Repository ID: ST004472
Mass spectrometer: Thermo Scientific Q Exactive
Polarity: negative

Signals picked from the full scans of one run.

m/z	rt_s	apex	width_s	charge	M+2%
605.016	917	2.1e5	7	-	-
956.988	917	9.1e4	6	-	-
874.986	917	8.2e4	6	-	-
101.024	917	6.7e4	11	-	-
619.019	918	2.9e5	10	-	-
956.488	918	2.4e5	2	-	-
813.014	918	2.0e5	3	-	-
636.018	918	1.8e5	2	-	-
687.521	918	1.7e5	5	-	-
833.484	918	3.4e5	3	-	-
867.017	918	2.3e5	5	-	-
97.026	918	8.8e4	3	-	-
554.005	918	7.1e4	6	-	-
534.493	919	4.2e5	5	2	-
792.482	919	3.2e5	4	-	-
987.012	919	2.8e5	3	-	-
209.999	919	2.2e5	6	-	-
292.011	919	1.9e5	2	-	-
586.999	919	1.5e5	9	-	-
874.486	919	3.0e5	7	-	-
200.054	919	2.2e5	3	-	-
120.020	919	1.8e5	5	-	-
823.006	920	3.8e5	11	-	-
632.524	920	3.3e5	21	-	-
82.003	920	2.1e5	4	-	-
526.987	920	2.1e5	12	-	-
974.530	920	1.7e5	4	-	-
203.032	920	1.6e5	4	-	-
92.975	920	6.6e4	6	-	-
674.538	920	3.7e5	4	-	-
757.042	920	3.6e5	15	-	-
404.003	920	7.8e4	8	-	-
781.505	920	7.7e4	4	-	-
576.973	920	6.3e4	4	-	-
687.020	921	4.3e5	11	-	-
124.001	921	4.0e5	7	-	-
838.498	921	2.0e5	6	-	-
715.645	921	2.0e5	17	-	-
997.487	921	8.2e4	6	-	-
796.321	921	6.7e4	6	-	-
82.003	922	2.7e5	2	-	-
469.707	922	8.9e4	24	-	-
633.546	922	3.1e5	19	-	-
534.493	922	2.8e5	6	-	-
306.196	922	2.1e5	26	-	-
72.072	922	5.4e4	21	-	-
141.000	923	4.5e5	4	-	-
140.981	923	2.3e5	3	-	-
217.003	923	1.5e5	4	-	-
140.975	923	9.1e4	18	-	-
104.035	923	7.8e4	4	-	-
129.092	923	7.4e4	6	-	-
933.028	923	4.0e5	11	-	-
140.008	923	1.3e5	5	-	-
135.045	923	1.1e5	4	-	-
142.966	923	9.4e4	3	-	-
868.019	923	8.6e4	4	-	-
83.025	923	8.4e4	15	-	-
905.009	924	3.2e5	16	-	-
963.051	924	3.7e5	10	-	-
157.011	924	2.7e5	4	-	-
987.012	924	2.7e5	6	-	-
158.939	924	2.3e5	13	-	-
755.993	924	2.2e5	4	-	-
714.432	924	2.1e5	13	-	-
141.123	924	1.8e5	12	-	-
504.996	924	1.6e5	9	-	-
662.511	924	1.6e5	8	-	-
985.507	925	4.0e5	5	-	-
942.997	925	1.5e5	17	-	-
882.050	925	7.1e4	3	-	-
703.011	926	4.0e5	6	-	-
908.018	926	3.3e5	6	-	-
632.530	926	2.9e5	20	-	-
669.478	926	2.8e5	3	-	-
851.526	926	2.6e5	4	-	-
305.856	926	2.3e5	10	-	-
196.994	926	1.8e5	6	-	-
85.595	926	9.3e4	21	-	-
786.017	926	6.8e4	5	-	-
199.170	926	5.9e4	4	-	-
744.012	926	3.9e5	4	2	-
662.009	926	3.8e5	5	-	-
945.009	926	3.4e5	6	-	-
718.046	926	2.8e5	13	-	-
141.048	926	2.8e5	11	-	-
785.515	926	2.5e5	4	-	-
140.985	926	2.5e5	10	-	-
701.022	926	2.2e5	2	-	-
97.026	926	6.6e4	3	-	-
387.785	927	1.9e5	20	-	-
388.272	927	1.9e5	17	-	-
633.538	927	3.2e5	15	-	-
974.029	927	2.9e5	10	-	-
155.032	927	2.6e5	6	-	-
621.008	927	2.1e5	6	-	-
82.003	927	2.1e5	6	-	-
113.993	927	1.6e5	6	-	-
374.006	927	1.6e5	22	-	-
921.548	927	8.3e4	10	-	-
